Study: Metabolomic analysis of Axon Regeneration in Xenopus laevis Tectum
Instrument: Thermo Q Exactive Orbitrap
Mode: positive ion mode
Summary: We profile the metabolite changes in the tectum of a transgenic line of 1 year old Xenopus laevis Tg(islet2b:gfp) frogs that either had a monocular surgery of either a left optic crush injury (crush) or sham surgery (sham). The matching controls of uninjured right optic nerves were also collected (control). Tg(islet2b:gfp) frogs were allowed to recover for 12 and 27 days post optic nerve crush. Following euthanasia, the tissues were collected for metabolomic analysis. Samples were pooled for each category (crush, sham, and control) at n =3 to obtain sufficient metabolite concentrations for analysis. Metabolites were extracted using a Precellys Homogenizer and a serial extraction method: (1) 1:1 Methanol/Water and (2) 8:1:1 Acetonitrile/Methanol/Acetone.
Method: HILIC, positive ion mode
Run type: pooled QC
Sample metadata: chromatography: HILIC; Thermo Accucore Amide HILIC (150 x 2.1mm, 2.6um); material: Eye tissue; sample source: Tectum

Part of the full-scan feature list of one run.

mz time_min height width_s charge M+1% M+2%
760.6181 3.40 7.9e4 12 - - -
285.3269 3.40 6.0e4 17 - - -
244.2261 3.40 4.4e4 12 - - -
334.2856 3.40 4.3e4 16 - - -
720.5520 3.40 4.1e4 10 - - -
299.2682 3.42 3.9e4 14 - - -
71.0245 3.44 3.0e5 57 - - -
577.3644 3.44 2.1e5 17 2 65 -
555.3516 3.44 2.0e5 15 2 48 -
81.3929 3.44 1.2e5 17 - - -
165.0779 3.44 3.9e4 9 - - -
213.1518 3.44 3.7e4 20 - - -
318.2263 3.44 3.4e4 7 - - -
788.6148 3.46 4.1e5 15 - - -
200.1653 3.46 3.5e5 17 - - -
599.3773 3.46 3.1e5 18 - - -
195.1485 3.46 2.8e5 31 - - -
314.3039 3.46 2.4e5 19 - - -
285.2888 3.46 2.2e5 20 - - -
748.6093 3.46 2.2e5 15 - - -
621.8921 3.46 2.0e5 21 - - -
142.1586 3.46 1.8e5 28 - - -
316.3197 3.46 1.2e5 16 - - -
508.3014 3.46 1.1e5 15 - - -
732.5850 3.46 9.7e4 5 1 47 -
554.2856 3.46 9.6e4 16 - - -
651.4400 3.46 9.1e4 8 - - -
81.6176 3.46 8.6e4 8 - - -
300.3077 3.46 7.5e4 18 - - -
100.1102 3.46 6.9e4 31 - - -
272.2765 3.46 6.3e4 26 - - -
178.1332 3.46 5.6e4 10 - - -
314.3233 3.46 5.4e4 19 - - -
648.4211 3.46 5.1e4 12 - - -
555.3620 3.46 5.0e4 18 - - -
184.0718 3.46 4.9e4 14 - - -
578.3674 3.46 4.9e4 19 - - -
184.1689 3.46 4.9e4 24 - - -
480.2702 3.46 4.5e4 8 - - -
636.4572 3.46 4.1e4 8 - - -
137.0647 3.46 3.5e4 9 - - -
136.1117 3.48 3.2e5 90 1 9 -
140.1429 3.48 6.5e4 49 - - -
330.2989 3.48 4.9e4 15 - - -
480.3065 3.50 3.8e5 22 - - -
152.0813 3.50 3.8e5 32 - - -
482.3221 3.50 2.0e5 28 - - -
83.0687 3.50 8.8e4 11 - - -
303.2906 3.50 7.6e4 27 - - -
278.2679 3.50 4.0e4 10 - - -
454.2909 3.52 2.4e5 8 - - -
100.0394 3.52 2.2e5 87 - - -
570.3533 3.52 1.9e5 27 - - -
452.2752 3.52 1.1e5 24 - - -
703.5721 3.52 7.0e4 20 - - -
304.2471 3.52 4.8e4 20 - - -
120.0554 3.54 3.0e5 92 - - -
69.0452 3.54 2.5e5 52 - - -
184.0725 3.54 1.4e5 13 - - -
179.0399 3.54 6.8e4 10 - - -
73.0846 3.54 5.0e4 28 - - -
177.0429 3.54 4.9e4 10 - - -
220.2052 3.57 7.6e4 80 - - -
83.0524 3.59 1.0e5 14 - - -
95.0621 3.59 8.3e4 26 - - -
336.3094 3.59 5.5e4 78 - - -
166.0857 3.59 3.8e4 10 - - -
599.8792 3.61 1.7e5 25 - - -
148.0963 3.61 1.5e5 78 - - -
127.0863 3.61 1.4e5 49 - - -
83.0404 3.61 1.3e5 61 - - -
562.3410 3.61 5.5e4 21 - - -
216.1950 3.61 5.2e4 36 - - -
621.3905 3.63 4.1e5 20 1 22 -
155.1173 3.63 3.1e5 32 - - -
324.1498 3.63 2.6e5 11 - - -
528.3065 3.63 2.6e5 10 1 22 -
650.4365 3.63 2.2e5 12 - - -
127.1308 3.63 1.8e5 11 - - -
210.1480 3.63 1.8e5 21 - - -
378.1964 3.63 1.6e5 10 - - -
236.1497 3.63 1.6e5 15 - - -
101.1074 3.63 1.4e5 30 - - -
622.4053 3.63 1.3e5 11 - - -
478.2909 3.63 9.9e4 21 - - -
181.1328 3.63 9.4e4 31 - - -
481.3099 3.63 8.4e4 26 - - -
115.1229 3.63 8.0e4 39 - - -
710.9469 3.63 7.1e4 23 - - -
504.3065 3.63 7.0e4 11 - - -
361.3641 3.63 6.9e4 5 - - -
101.1092 3.63 6.5e4 30 - - -
335.2445 3.63 6.4e4 23 - - -
584.3541 3.63 6.3e4 24 - - -
259.1431 3.63 6.2e4 24 - - -
357.3460 3.63 6.1e4 17 - - -
99.0554 3.63 6.0e4 48 - - -
444.3301 3.63 6.0e4 36 - - -
600.3805 3.63 5.9e4 26 - - -
131.1175 3.63 5.7e4 41 - - -
105.1104 3.63 5.6e4 14 - - -
483.3256 3.63 5.6e4 12 - - -
278.0661 3.63 5.4e4 10 - - -
530.3221 3.63 5.4e4 20 - - -
225.1589 3.63 5.4e4 24 - - -
708.4864 3.63 5.3e4 9 - - -
244.2262 3.63 5.3e4 7 - - -
111.0552 3.63 5.1e4 30 - - -
245.1275 3.63 5.0e4 24 - - -
302.1948 3.63 4.9e4 9 - - -
780.5144 3.63 4.0e4 7 - - -
206.0820 3.63 3.7e4 14 - - -
522.3171 3.63 3.6e4 29 - - -
757.5542 3.63 3.3e4 5 - - -
124.0822 3.65 3.3e5 92 - - -
106.0526 3.65 7.6e4 81 - - -
128.1431 3.67 7.8e4 69 - - -
173.1068 3.67 7.4e4 90 - - -
251.2037 3.67 5.9e4 101 - - -
164.1065 3.67 3.8e4 11 - - -
546.3532 3.71 7.6e4 32 - - -
143.0810 3.71 5.9e4 32 - - -
90.1101 3.71 4.4e4 11 - - -
144.1014 3.71 4.3e4 11 - - -
113.0709 3.73 7.4e4 35 - - -
142.1222 3.73 7.1e4 79 - - -
508.3238 3.75 1.6e5 21 - - -
493.6484 3.75 1.1e5 9 - - -
836.5399 3.75 9.1e4 37 - - -
74.0979 3.75 7.2e4 31 - - -
182.0806 3.77 3.5e4 13 - - -
83.0527 3.79 1.1e5 15 - - -
252.1431 3.79 7.2e4 35 - - -
83.0491 3.79 5.7e4 35 - - -
650.8948 3.79 4.6e4 18 - - -
166.1068 3.79 4.5e4 36 - - -
172.1326 3.79 4.5e4 33 - - -
143.1174 3.81 2.7e5 30 - - -
184.0726 3.81 1.8e5 13 - - -
522.9992 3.81 1.6e5 25 - - -
144.1378 3.81 1.3e5 41 - - -
628.3803 3.81 1.0e5 36 2 68 -
492.3065 3.81 9.5e4 20 - - -
343.2940 3.81 9.2e4 34 - - -
571.3567 3.81 8.5e4 29 - - -
620.3900 3.81 7.5e4 30 - - -
210.1593 3.81 7.5e4 31 - - -
508.3741 3.81 7.1e4 26 - - -
382.1610 3.81 5.3e4 8 - - -
312.2156 3.81 3.9e4 16 - - -
286.2364 3.81 3.7e4 19 - - -
98.0966 3.85 1.7e5 68 - - -
640.4019 3.85 1.0e5 4 - - -
538.3431 3.85 8.8e4 29 - - -
493.9828 3.85 8.3e4 11 - - -
157.1330 3.85 5.8e4 73 - - -
552.3499 3.86 1.9e5 25 - - -
508.6584 3.86 1.4e5 21 3 50 -
88.1124 3.88 2.9e5 27 - - -
776.4850 3.88 1.8e5 14 - - -
820.5111 3.88 1.4e5 20 - - -
508.3377 3.88 1.0e5 24 - - -
100.1140 3.88 9.1e4 16 - - -
79.0421 3.88 8.9e4 92 - - -
103.1248 3.88 8.5e4 14 - - -
606.3666 3.88 7.8e4 29 - - -
542.2859 3.88 7.3e4 22 - - -
754.9735 3.88 7.2e4 21 - - -
732.9601 3.88 6.5e4 24 - - -
672.9078 3.88 5.2e4 10 - - -
469.3100 3.88 5.2e4 9 - - -
837.5433 3.88 5.1e4 30 - - -
314.1445 3.88 4.1e4 18 - - -
538.0090 3.90 1.9e5 23 - - -
567.3597 3.90 1.5e5 22 - - -
90.0552 3.90 6.5e4 36 - - -
182.1381 3.90 4.3e4 30 - - -
90.1101 3.90 3.3e4 6 - - -
304.2470 3.92 6.0e4 55 - - -
292.2834 3.92 4.7e4 46 - - -
164.0912 3.94 2.4e5 46 - - -
67.0296 3.94 1.3e5 92 - - -
119.1444 3.94 1.1e5 28 - - -
136.0501 3.96 3.2e5 92 - - -
205.1428 3.96 6.3e4 89 - - -
841.5211 3.98 3.7e5 11 2 64 -
819.5079 3.98 3.5e5 22 2 78 -
152.0562 3.98 3.3e5 6 - - -
863.5341 3.98 3.1e5 15 2 114 -
412.2078 3.98 2.9e5 8 - - -
360.3609 3.98 2.8e5 11 1 25 -
537.6745 3.98 2.4e5 23 - - -
885.5472 3.98 2.3e5 11 2 81 -
182.1282 3.98 2.2e5 23 - - -
567.0252 3.98 2.0e5 10 - - -
167.1173 3.98 2.0e5 25 - - -
468.3067 3.98 2.0e5 30 - - -
581.7005 3.98 1.9e5 12 3 70 -
388.2525 3.98 1.8e5 11 - - -
135.0146 3.98 1.7e5 13 - - -
